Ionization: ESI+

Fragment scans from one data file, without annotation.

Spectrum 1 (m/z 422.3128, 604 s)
227.2035 <100> 422.3159 <9> 405.2860 <2>

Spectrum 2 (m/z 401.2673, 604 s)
401.2675 <100>

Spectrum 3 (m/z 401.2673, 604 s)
401.2702 <100>

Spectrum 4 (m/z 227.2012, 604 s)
227.2012 <100>

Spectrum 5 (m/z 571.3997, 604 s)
571.3942 <100> 391.3359 <42> 409.3472 <25>

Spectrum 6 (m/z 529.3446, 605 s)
529.3531 <100>

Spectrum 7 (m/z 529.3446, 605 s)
529.3513 <100> 529.2974 <19>

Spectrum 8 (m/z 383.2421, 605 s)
383.2451 <100>

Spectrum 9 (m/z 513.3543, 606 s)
513.3560 <100>

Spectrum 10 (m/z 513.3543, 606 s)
513.3543 <100> 481.3250 <11>

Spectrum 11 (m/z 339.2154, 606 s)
339.2145 <100>

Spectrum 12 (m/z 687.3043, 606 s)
687.3032 <100> 683.3069 <4> 684.3094 <2>

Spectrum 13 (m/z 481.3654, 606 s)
481.3654 <100>

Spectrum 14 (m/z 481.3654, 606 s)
481.3680 <100>

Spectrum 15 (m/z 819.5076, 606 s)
383.2414 <100> 54.0095 <50> 425.2155 <48> 600.4174 <44>
427.2670 <39> 819.5080 <38> 311.2609 <37> 775.4814 <37>
601.4225 <34> 355.2825 <28> 339.2147 <27> 814.5515 <25>
731.4558 <24> 333.2781 <23> 770.5259 <22> 227.2009 <21>
384.2439 <20> 790.5883 <19>

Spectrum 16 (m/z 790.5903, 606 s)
790.5895 <100>

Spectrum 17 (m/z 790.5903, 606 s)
790.5891 <100> 591.3629 <14> 133.0852 <5>

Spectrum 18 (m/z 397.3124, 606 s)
397.3110 <100>

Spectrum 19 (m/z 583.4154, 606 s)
583.4191 <100>

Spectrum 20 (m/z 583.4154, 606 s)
583.4160 <100> 565.4053 <13>

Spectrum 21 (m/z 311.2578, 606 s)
311.2609 <100>

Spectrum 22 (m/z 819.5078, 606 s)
819.5099 <100> 255.2329 <5> 256.2366 <3> 802.5679 <2>

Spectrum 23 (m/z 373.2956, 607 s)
373.2958 <100>

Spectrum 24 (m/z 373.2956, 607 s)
239.2414 <100> 373.2998 <85>

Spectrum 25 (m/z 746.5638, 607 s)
746.5629 <100>

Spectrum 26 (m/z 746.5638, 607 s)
746.5731 <100> 547.3392 <20> 133.0860 <7>

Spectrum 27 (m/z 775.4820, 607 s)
383.2411 <100> 54.0094 <99> 600.4180 <90> 775.4821 <81>
731.4559 <75> 425.2159 <75> 601.4234 <66> 311.2600 <64>
427.2672 <56> 355.2827 <56> 687.4296 <44> 746.5629 <42>
770.5254 <37> 751.5181 <37> 130.1592 <36> 333.2791 <34>
339.2151 <33> 726.4991 <32>

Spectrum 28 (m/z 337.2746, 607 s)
337.2728 <100>

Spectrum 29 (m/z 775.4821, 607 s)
775.4847 <100> 255.2330 <3> 256.2367 <1>

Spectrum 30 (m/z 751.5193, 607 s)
751.5181 <100>

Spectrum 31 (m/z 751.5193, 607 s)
751.5287 <100>

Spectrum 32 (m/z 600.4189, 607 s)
600.4185 <100> 598.4157 <5>

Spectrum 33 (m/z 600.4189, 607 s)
600.4262 <100> 520.3596 <6> 582.4144 <4> 221.1568 <4>
255.1781 <4>

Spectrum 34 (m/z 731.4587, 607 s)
54.0097 <100> 731.4590 <83> 383.2421 <82> 425.2174 <77>
311.2603 <60> 355.2839 <59> 687.4315 <55> 427.2685 <53>
716.5695 <41> 600.4193 <41> 130.1597 <38> 726.5021 <36>
601.4253 <34> 471.2947 <32> 333.2807 <32> 339.2162 <31>
643.4055 <30> 707.4933 <26>

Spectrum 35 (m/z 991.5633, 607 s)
991.5615 <100>

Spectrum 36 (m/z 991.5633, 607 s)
991.5667 <100> 681.3503 <2> 713.3378 <2> 829.5214 <1>

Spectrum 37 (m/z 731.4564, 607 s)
377.2692 <100> 731.4587 <51>

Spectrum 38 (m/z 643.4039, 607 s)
600.4178 <100> 601.4235 <81> 54.0095 <75> 425.2157 <58>
383.2413 <51> 355.2827 <46> 311.2581 <42> 427.2668 <38>
583.4150 <33> 130.1593 <28> 602.4277 <28> 643.4033 <27>
584.4200 <24> 471.2930 <22> 333.2830 <22> 403.2333 <20>
341.2667 <19> 339.2147 <18>

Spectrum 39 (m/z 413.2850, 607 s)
413.2887 <100>

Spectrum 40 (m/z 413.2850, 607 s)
413.2874 <100>

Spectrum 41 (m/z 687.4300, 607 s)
54.0094 <100> 687.4296 <65> 425.2155 <61> 355.2827 <51>
383.2409 <51> 311.2577 <46> 427.2665 <43> 600.4168 <42>
130.1592 <40> 643.4034 <36> 601.4228 <35> 471.2930 <29>
341.2665 <28> 445.2784 <24> 403.2328 <23> 682.4729 <23>
333.2848 <21> 658.5101 <20>

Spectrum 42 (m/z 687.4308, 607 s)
687.4359 <100>

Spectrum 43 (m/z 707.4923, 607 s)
707.4926 <100>

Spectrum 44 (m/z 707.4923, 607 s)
707.5012 <100>

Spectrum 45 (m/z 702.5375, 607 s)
702.5363 <100>

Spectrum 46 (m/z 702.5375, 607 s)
702.5403 <100> 503.3065 <22> 133.0853 <8>

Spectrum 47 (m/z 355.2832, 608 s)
355.2863 <100>

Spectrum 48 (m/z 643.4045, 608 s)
643.4053 <100>

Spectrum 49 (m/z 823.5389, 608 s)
823.5415 <100>

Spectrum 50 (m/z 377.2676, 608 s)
377.2690 <100>

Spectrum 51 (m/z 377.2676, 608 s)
377.2684 <100>

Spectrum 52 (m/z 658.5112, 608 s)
658.5106 <100>

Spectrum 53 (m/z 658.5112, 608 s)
658.5121 <100> 459.2816 <23> 133.0848 <9>

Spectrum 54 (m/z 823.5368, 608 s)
54.0095 <100> 779.5122 <77> 774.5562 <73> 425.2158 <62>
355.2831 <62> 818.5829 <58> 823.5381 <58> 377.2670 <54>
427.2622 <46> 600.4169 <45> 731.4557 <42> 311.2568 <41>
687.4289 <40> 130.1594 <39> 775.4836 <37> 730.5300 <36>
383.2409 <35> 601.4225 <35>

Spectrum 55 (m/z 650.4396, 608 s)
637.2677 <100> 638.2706 <37> 639.2747 <11> 54.0095 <9>
355.2838 <8> 377.2672 <6> 425.2157 <6> 573.3045 <5>
650.4398 <5> 427.2621 <5> 555.2934 <4> 130.1591 <4>
559.3986 <3> 397.3448 <3> 575.4026 <3> 383.2411 <3>
311.2565 <3> 625.2668 <3>

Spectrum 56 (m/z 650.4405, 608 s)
650.4426 <100> 184.0743 <58>

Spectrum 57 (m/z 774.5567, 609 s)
774.5574 <100> 255.2333 <47> 757.5363 <8> 227.2021 <5>

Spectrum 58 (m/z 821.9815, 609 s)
821.9819 <100> 255.2322 <15>

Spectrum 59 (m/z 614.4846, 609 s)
614.4838 <100> 415.2531 <34> 133.0864 <14>

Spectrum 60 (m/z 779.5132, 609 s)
779.5135 <100>
